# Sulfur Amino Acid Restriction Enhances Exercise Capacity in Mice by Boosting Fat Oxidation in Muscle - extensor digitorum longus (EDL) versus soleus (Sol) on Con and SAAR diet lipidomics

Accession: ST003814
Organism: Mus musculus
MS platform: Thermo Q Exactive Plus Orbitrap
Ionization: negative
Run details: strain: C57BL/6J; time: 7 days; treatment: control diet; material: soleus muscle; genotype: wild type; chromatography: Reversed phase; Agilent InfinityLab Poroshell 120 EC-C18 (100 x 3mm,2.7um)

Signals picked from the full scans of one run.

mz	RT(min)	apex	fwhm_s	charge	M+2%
706.636	16.99	8.4e7	10	1	12
646.614	16.99	4.8e6	10	1	11
655.553	16.99	4.4e6	10	1	6
681.569	17.09	7.6e6	11	1	7
690.642	17.09	1.5e6	10	1	10
917.709	17.13	2.6e6	15	1	-
707.585	17.18	3.1e6	14	1	8
694.637	17.23	3.4e7	10	1	13
794.409	17.23	1.2e7	11	1	11
670.592	17.23	2.9e6	8	1	31
697.611	17.25	3.0e6	8	1	-
745.455	17.25	2.8e6	8	1	24
634.614	17.25	2.0e6	10	1	12
759.760	17.25	1.5e6	10	1	14
943.725	17.29	4.8e6	15	1	-
437.437	17.29	4.3e6	10	1	5
930.717	17.29	2.0e6	13	1	26
893.709	17.39	1.4e6	13	1	-
623.610	17.43	1.7e6	8	1	11
969.740	17.46	5.8e6	14	1	-
666.641	17.48	1.7e6	8	1	10
919.725	17.50	6.6e6	13	1	-
708.652	17.53	6.6e7	10	1	12
711.626	17.53	6.7e6	10	1	12
684.609	17.53	5.9e6	10	1	34
648.630	17.53	3.8e6	10	1	11
692.658	17.57	2.1e6	13	1	10
683.584	17.60	2.9e6	10	-	-
743.632	17.62	1.9e7	132	1	14
739.658	17.62	6.0e6	134	-	-
759.626	17.64	3.9e7	123	1	-
945.741	17.64	1.4e7	14	1	-
451.452	17.64	3.0e6	10	1	5
921.696	17.67	2.8e6	14	1	-
974.730	17.76	2.1e6	14	1	-
971.756	17.78	1.6e7	14	1	-
947.712	17.78	4.6e6	11	1	59
722.668	17.81	4.1e6	10	-	-
723.664	17.81	3.6e6	82	1	-
822.440	17.83	1.3e7	13	1	11
921.740	17.87	7.0e6	13	1	16
897.696	17.87	1.5e6	13	1	44
465.468	17.92	2.9e6	17	1	7
947.756	17.97	2.0e7	13	1	20
923.711	17.97	4.0e6	13	1	53
694.673	18.01	1.5e6	10	1	10
973.772	18.06	2.2e7	13	1	23
736.683	18.06	1.6e6	10	1	-
949.727	18.08	4.4e6	13	1	62
976.745	18.08	2.2e6	15	1	-
931.761	18.11	1.4e6	22	1	-
761.633	18.13	5.3e6	124	-	-
740.661	18.13	2.9e6	134	-	-
957.777	18.18	1.5e6	15	1	-
311.169	18.25	4.0e6	139	1	-
950.775	18.25	1.7e6	17	-	-
479.484	18.25	1.6e6	11	1	-
933.776	18.25	1.5e6	15	1	-
265.148	18.27	1.8e6	135	1	6
325.185	18.29	3.7e6	138	1	-
297.153	18.29	2.0e6	123	1	-
850.472	18.34	9.0e6	13	1	13
853.445	18.34	1.8e6	10	1	15
976.791	18.39	2.0e6	18	1	-
493.499	18.50	2.2e6	15	1	-
793.615	18.62	1.2e7	8	-	-
794.620	18.62	1.2e7	10	1	11
878.503	18.80	6.7e6	11	1	14
521.531	18.99	1.6e6	15	1	9
339.200	19.01	2.6e6	139	-	-
719.588	19.13	3.0e6	54	1	33
885.676	19.13	2.3e6	10	1	46
906.534	19.22	1.8e6	10	1	16
911.691	19.25	2.1e6	10	1	47
861.677	19.32	7.2e6	8	1	26
887.691	19.38	2.5e6	10	1	45
913.706	19.50	1.8e6	10	1	52
937.750	19.52	2.0e6	11	1	22
913.750	19.69	1.8e6	10	1	21
939.766	19.80	2.3e6	13	1	22
915.766	19.99	1.5e6	10	1	19
941.782	20.13	2.1e6	14	1	23
465.307	20.36	3.8e6	68	1	-
943.798	20.46	1.9e6	13	1	22
919.753	20.55	1.5e6	17	1	44
945.769	20.60	1.6e6	11	1	56
921.769	20.80	1.7e6	14	1	47
